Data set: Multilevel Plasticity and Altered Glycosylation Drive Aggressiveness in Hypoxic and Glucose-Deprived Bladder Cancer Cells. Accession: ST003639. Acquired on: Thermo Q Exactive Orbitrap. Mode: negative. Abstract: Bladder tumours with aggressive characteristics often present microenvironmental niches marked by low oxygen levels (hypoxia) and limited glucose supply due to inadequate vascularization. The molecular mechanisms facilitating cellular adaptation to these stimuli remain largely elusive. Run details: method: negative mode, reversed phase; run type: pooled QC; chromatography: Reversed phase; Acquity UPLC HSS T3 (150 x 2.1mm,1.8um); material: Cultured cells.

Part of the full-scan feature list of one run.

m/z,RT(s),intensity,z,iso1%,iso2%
431.057,442,1.5e5,-,-,-
285.120,442,1.4e5,-,-,-
91.021,442,1.3e5,-,-,-
214.862,442,8.4e4,-,-,-
200.905,442,4.6e4,-,-,-
229.145,444,4.7e5,-,-,-
564.333,444,2.6e5,1,36,-
314.079,444,2.6e5,-,-,-
286.977,444,1.8e5,-,-,-
279.161,444,1.4e5,-,-,-
535.354,445,8.4e4,-,-,-
269.249,445,6.7e4,-,-,-
237.117,445,6.7e4,-,-,-
144.111,445,5.2e4,-,-,-
510.322,446,2.3e5,-,-,-
187.875,446,1.4e5,-,-,-
187.870,446,1.0e5,-,-,-
229.181,446,7.7e4,-,-,-
451.864,446,4.8e4,-,-,-
362.874,446,4.7e4,-,-,-
311.224,448,1.3e5,-,-,-
189.844,448,8.9e4,-,-,-
764.526,448,8.1e4,-,-,-
163.951,448,7.4e4,-,-,-
272.960,448,6.4e4,-,-,-
182.837,448,4.8e4,-,-,-
305.928,449,2.3e5,-,-,-
235.973,449,9.8e4,-,-,-
195.939,449,8.7e4,-,-,-
160.853,449,7.9e4,-,-,-
458.350,449,7.6e4,-,-,-
353.871,449,5.4e4,-,-,-
99.008,449,5.3e4,-,-,-
131.000,449,4.5e4,-,-,-
614.349,450,5.4e5,1,34,-
452.280,450,4.8e5,-,-,-
183.914,450,2.1e5,-,-,-
226.971,450,1.4e5,-,-,-
232.915,450,1.3e5,-,-,-
180.923,450,9.2e4,-,-,-
94.980,450,5.5e4,-,-,-
136.862,451,7.0e5,-,-,-
219.846,451,1.9e5,-,-,-
310.903,451,5.5e4,-,-,-
130.050,451,5.1e4,-,-,-
267.875,451,4.8e4,-,-,-
552.333,453,1.5e5,-,-,-
192.950,453,8.9e4,-,-,-
189.873,453,8.8e4,-,-,-
387.860,453,6.2e4,-,-,-
387.878,453,6.2e4,-,-,-
175.873,453,5.1e4,-,-,-
165.930,453,4.9e4,-,-,-
557.323,454,1.9e5,-,-,-
278.908,454,1.1e5,-,-,-
316.019,454,6.1e4,-,-,-
203.005,454,4.7e4,-,-,-
176.843,455,4.4e5,-,-,-
502.296,455,1.5e5,-,-,-
530.304,455,1.4e5,-,-,-
162.827,455,8.0e4,-,-,-
221.082,455,6.1e4,-,-,-
733.554,455,5.6e4,-,-,-
204.967,455,5.5e4,-,-,-
116.920,455,5.3e4,-,-,-
190.935,455,4.6e4,-,-,-
144.923,455,4.4e4,-,-,-
162.832,455,4.3e4,-,-,-
166.833,457,2.2e5,-,-,-
323.224,457,1.8e5,-,-,-
714.511,457,9.6e4,-,-,-
238.859,457,8.4e4,-,-,-
240.856,457,6.5e4,-,-,-
138.929,457,5.2e4,-,-,-
764.558,457,4.3e4,-,-,-
185.845,458,5.3e5,-,-,-
294.887,458,2.5e5,-,-,-
128.959,458,8.8e4,-,-,-
193.839,458,8.3e4,-,-,-
181.853,458,6.5e4,-,-,-
160.849,458,5.2e4,-,-,-
162.846,458,4.4e4,-,-,-
208.961,459,1.9e5,-,-,-
317.213,459,1.5e5,-,-,-
590.349,459,1.1e5,-,-,-
183.003,459,1.0e5,-,-,-
182.997,459,5.6e4,-,-,-
280.906,459,4.9e4,-,-,-
172.830,461,5.0e5,-,-,-
452.316,461,1.3e5,-,-,-
338.920,461,1.3e5,-,-,-
320.903,461,5.8e4,-,-,-
173.885,461,5.1e4,-,-,-
128.035,461,4.7e4,-,-,-
130.965,461,4.7e4,-,-,-
344.958,461,4.6e4,-,-,-
168.836,462,6.6e5,-,-,-
181.917,462,5.1e5,-,-,-
259.934,462,2.2e5,-,-,-
174.969,462,1.5e5,-,-,-
311.877,462,9.8e4,-,-,-
160.853,462,8.5e4,-,-,-
162.850,462,7.8e4,-,-,-
191.843,462,6.2e4,-,-,-
271.229,463,4.5e5,1,20,-
263.166,463,1.5e5,-,-,-
315.834,463,1.3e5,-,-,-
221.843,463,1.3e5,-,-,-
317.831,463,7.5e4,-,-,-
167.937,463,5.7e4,-,-,-
688.495,463,5.3e4,-,-,-
193.950,463,5.0e4,-,-,-
101.060,463,4.7e4,-,-,-
165.940,465,1.1e5,-,-,-
748.526,465,6.9e4,-,-,-
353.896,465,6.1e4,-,-,-
502.861,465,5.4e4,-,-,-
362.874,465,4.7e4,-,-,-
174.829,466,2.0e5,-,-,-
188.972,466,5.7e4,-,-,-
158.846,467,4.3e5,-,-,-
180.840,467,2.6e5,-,-,-
182.921,467,6.7e4,-,-,-
182.995,467,6.1e4,-,-,-
274.910,467,4.7e4,-,-,-
472.366,469,5.8e5,1,29,-
187.847,469,1.2e5,-,-,-
144.102,469,1.2e5,-,-,-
188.093,469,1.2e5,-,-,-
160.830,469,8.9e4,-,-,-
602.324,469,8.8e4,-,-,-
191.932,469,7.2e4,-,-,-
118.040,469,4.1e4,-,-,-
557.323,470,5.8e5,1,27,-
530.304,470,3.8e5,1,26,35
670.291,470,1.9e5,-,-,-
608.320,470,1.4e5,-,-,-
159.066,470,6.8e4,-,-,-
160.982,470,4.9e4,-,-,-
189.870,471,7.0e4,-,-,-
160.848,471,4.3e4,-,-,-
255.197,473,8.9e4,-,-,-
165.836,473,5.8e4,-,-,-
130.957,473,4.7e4,-,-,-
293.181,474,7.9e4,-,-,-
257.213,474,6.5e4,-,-,-
146.971,474,6.1e4,-,-,-
117.018,474,5.3e4,-,-,-
185.082,474,4.9e4,-,-,-
299.199,474,4.8e4,-,-,-
171.834,474,4.1e4,-,-,-
583.339,477,3.6e5,1,34,-
556.320,477,2.8e5,-,-,-
696.307,477,1.1e5,-,-,-
114.001,477,7.4e4,-,-,-
226.909,477,5.6e4,-,-,-
210.992,477,4.4e4,-,-,-
295.229,478,3.6e5,-,-,-
171.888,478,8.0e4,-,-,-
215.869,478,4.5e4,-,-,-
295.899,479,4.6e4,-,-,-
451.153,481,2.4e5,-,-,-
163.839,481,1.9e5,-,-,-
112.991,481,1.1e5,-,-,-
146.975,481,1.0e5,-,-,-
182.921,481,8.1e4,-,-,-
97.011,482,1.7e5,-,-,-
174.970,482,1.5e5,-,-,-
112.992,482,1.1e5,-,-,-
174.949,482,1.0e5,-,-,-
146.976,482,9.2e4,-,-,-
174.948,482,9.0e4,-,-,-
131.000,482,6.0e4,-,-,-
208.954,482,5.6e4,-,-,-
221.082,482,4.7e4,-,-,-
117.019,482,4.3e4,-,-,-
161.948,482,4.3e4,-,-,-
478.332,483,2.7e5,1,27,-
183.004,483,1.8e5,-,-,-
182.982,483,7.4e4,-,-,-
311.224,483,7.1e4,-,-,-
327.922,483,4.5e4,-,-,-
269.213,485,6.3e5,1,17,-
528.311,485,4.8e5,-,-,-
243.161,485,1.8e5,-,-,-
174.942,485,1.6e5,-,-,-
438.301,485,1.5e5,-,-,-
185.155,486,1.7e5,-,-,-
315.114,486,1.5e5,-,-,-
608.254,486,8.4e4,-,-,-
790.542,487,4.8e4,-,-,-
271.229,489,4.9e5,-,-,-
159.869,489,2.5e5,-,-,-
169.874,489,1.9e5,-,-,-
243.197,489,1.5e5,-,-,-
616.364,489,1.2e5,-,-,-
566.243,489,1.2e5,-,-,-
504.273,489,1.1e5,-,-,-
129.091,489,5.7e4,-,-,-
263.877,489,5.4e4,-,-,-
155.071,489,4.3e4,-,-,-
255.823,490,3.6e5,-,-,-
229.998,490,1.2e5,-,-,-
174.949,490,7.4e4,-,-,-
209.834,490,5.9e4,-,-,-
583.339,491,5.0e5,1,27,-
343.229,491,4.8e5,1,22,-
556.319,491,3.1e5,1,30,31
696.307,491,1.3e5,-,-,-
634.336,491,9.5e4,-,-,-
356.977,491,5.7e4,-,-,-
182.837,491,4.8e4,-,-,-
466.332,491,4.8e4,-,-,-
526.353,493,5.2e5,1,28,-
257.820,493,3.2e5,-,-,-
197.808,493,2.0e5,-,-,-
195.811,493,1.4e5,-,-,-
125.883,493,1.4e5,-,-,-
171.871,493,1.3e5,-,-,-
259.817,493,1.2e5,-,-,-
127.881,493,9.2e4,-,-,-
179.842,493,4.2e4,-,-,-
319.229,494,4.6e5,1,23,-
746.516,494,9.5e4,-,-,-
199.805,494,9.2e4,-,-,-
310.932,494,8.4e4,-,-,-
117.019,494,6.5e4,-,-,-
257.213,494,5.1e4,-,-,-
90.027,494,4.4e4,-,-,-
313.142,495,1.1e5,-,-,-
193.950,495,4.8e4,-,-,-
79.956,495,4.1e4,-,-,-
134.047,497,6.5e4,-,-,-
200.905,497,5.6e4,-,-,-
293.213,497,5.6e4,-,-,-
249.906,497,4.4e4,-,-,-
422.886,497,4.1e4,-,-,-
295.131,498,3.4e5,-,-,-
524.338,499,5.1e5,1,28,-
161.842,499,3.1e5,-,-,-
722.515,499,1.1e5,1,50,-
182.997,499,8.2e4,-,-,-
174.964,499,6.8e4,-,-,-
541.327,499,6.6e4,-,-,-
130.995,499,5.4e4,-,-,-
146.970,499,5.0e4,-,-,-
745.554,499,4.5e4,-,-,-
127.039,499,4.4e4,-,-,-
256.237,499,4.1e4,-,-,-
247.171,502,8.1e4,-,-,-
466.296,503,1.2e5,-,-,-
173.957,503,4.7e4,-,-,-
159.845,505,2.7e5,-,-,-
474.965,505,8.5e4,-,-,-
537.369,505,7.4e4,-,-,-
174.950,505,5.5e4,-,-,-
462.301,506,5.2e5,1,23,-
345.245,506,4.9e5,1,21,-
280.984,506,6.0e4,-,-,-
144.110,506,5.2e4,-,-,-
182.851,506,4.5e4,-,-,-
201.850,507,2.8e5,-,-,-
198.908,507,1.7e5,-,-,-
249.154,507,8.1e4,-,-,-
236.891,507,4.5e4,-,-,-
211.868,507,4.4e4,-,-,-
277.145,509,4.5e5,-,-,-
192.959,509,3.7e5,1,15,15
209.871,509,1.4e5,-,-,-
343.172,509,1.4e5,-,-,-
171.947,509,1.1e5,-,-,-
203.846,509,1.0e5,-,-,-
182.980,509,1.0e5,-,-,-
130.957,509,5.3e4,-,-,-
164.071,509,5.2e4,-,-,-
112.981,509,5.1e4,-,-,-
210.984,509,4.6e4,-,-,-
177.903,510,1.0e5,-,-,-
112.988,510,8.8e4,-,-,-
321.245,510,7.3e4,-,-,-
271.229,513,3.0e5,-,-,-
182.985,513,2.4e5,-,-,-
235.171,513,1.2e5,-,-,-
277.182,513,1.0e5,-,-,-
319.193,513,4.8e4,-,-,-
256.237,513,4.4e4,-,-,-
297.244,514,3.1e5,1,19,-
173.926,514,1.9e5,-,-,-
552.369,514,8.8e4,-,-,-
163.897,515,1.3e5,-,-,-
165.894,515,5.7e4,-,-,-
224.856,515,5.6e4,-,-,-
550.354,517,8.4e4,-,-,-
264.881,517,5.6e4,-,-,-
299.198,517,4.9e4,-,-,-
800.548,517,4.8e4,-,-,-
829.583,517,4.5e4,-,-,-
243.197,518,1.1e5,-,-,-
315.041,518,6.0e4,-,-,-
283.229,518,4.1e4,-,-,-
276.925,520,5.4e4,-,-,-
197.963,521,3.2e5,-,-,-
826.564,521,1.4e5,-,-,-
261.187,521,6.9e4,-,-,-
688.495,521,4.1e4,-,-,-
828.579,522,9.0e4,-,-,-
131.036,522,6.2e4,-,-,-
802.564,524,4.1e5,-,-,-
853.582,524,8.2e4,-,-,-
222.856,524,5.7e4,-,-,-
104.953,524,4.4e4,-,-,-
132.991,525,4.7e5,-,-,-
182.982,525,1.0e5,-,-,-
788.551,525,6.4e4,-,-,-
343.229,525,5.3e4,-,-,-
168.002,525,4.2e4,-,-,-
329.129,526,5.6e5,-,-,-
144.923,526,5.6e5,-,-,-
166.040,526,2.5e5,-,-,-
267.159,526,2.1e5,-,-,-
166.993,526,1.9e5,-,-,-
149.009,526,1.6e5,-,-,-
346.120,526,1.6e5,-,-,-
313.152,526,1.3e5,-,-,-
397.117,526,1.0e5,-,-,-
885.553,526,8.2e4,-,-,-
117.918,526,7.7e4,-,-,-
623.382,526,7.4e4,-,-,-
145.923,526,6.7e4,-,-,-
130.997,526,5.0e4,-,-,-
205.160,528,1.4e5,-,-,-
450.301,528,1.3e5,-,-,-
112.998,528,7.5e4,-,-,-
155.021,528,6.9e4,-,-,-
830.593,528,4.4e4,-,-,-
480.311,529,4.0e5,1,25,-
257.213,529,1.2e5,-,-,-
261.150,529,1.0e5,-,-,-
158.028,529,4.2e4,-,-,-
347.173,530,3.6e5,-,-,-
810.569,530,4.9e4,-,-,-
229.970,532,1.6e5,-,-,-
852.580,532,1.4e5,-,-,-
827.567,532,8.3e4,-,-,-
131.988,532,5.1e4,-,-,-
126.979,532,4.4e4,-,-,-
747.569,533,6.6e5,1,44,-
181.989,533,3.0e5,-,-,-
271.229,533,1.7e5,-,-,-
132.995,533,9.1e4,-,-,-
101.980,533,6.8e4,-,-,-
538.353,533,4.2e4,-,-,-
180.989,533,4.2e4,-,-,-
295.229,534,2.1e5,1,21,-
803.567,534,2.0e5,1,39,-
568.364,534,1.7e5,1,33,-
213.996,534,1.1e5,-,-,-
184.993,534,5.5e4,-,-,-
850.564,534,5.3e4,1,57,-
109.040,534,4.8e4,-,-,-
750.532,536,4.4e5,-,-,-
109.051,536,3.7e5,-,-,-
211.947,536,2.1e5,-,-,-
774.532,536,9.1e4,1,48,-
883.538,536,5.7e4,-,-,-
299.260,537,4.1e5,1,19,-
210.950,537,2.1e5,-,-,-
347.260,540,1.0e5,-,-,-
282.063,540,7.9e4,-,-,-
112.990,540,5.7e4,-,-,-
323.260,540,4.9e4,-,-,-
129.991,541,5.4e5,1,9,-
269.213,541,3.7e5,1,16,-
182.930,541,1.4e5,-,-,-
184.927,541,5.2e4,-,-,-
248.961,541,4.7e4,-,-,-
250.056,542,2.8e5,-,-,-
182.068,542,2.3e5,-,-,-
249.150,542,2.1e5,-,-,-
751.536,542,2.0e5,-,-,-
136.062,542,1.7e5,-,-,-
151.957,542,4.6e4,-,-,-
258.151,544,1.5e5,-,-,-
778.554,544,1.2e5,-,-,-
749.579,544,1.1e5,-,-,-
183.015,544,5.0e4,-,-,-
263.166,545,4.9e5,1,17,-
118.917,545,4.2e5,-,-,-
264.161,545,8.1e4,-,-,-
182.981,545,8.0e4,-,-,-
548.299,545,7.4e4,-,-,-
506.326,545,6.4e4,-,-,-
249.187,547,6.6e4,-,-,-
192.840,548,7.7e4,-,-,-
263.202,548,6.4e4,-,-,-
752.539,548,5.6e4,-,-,-
243.900,549,5.9e5,-,-,-
216.881,549,1.7e5,-,-,-
480.347,549,1.3e5,1,27,-
218.877,549,9.7e4,-,-,-
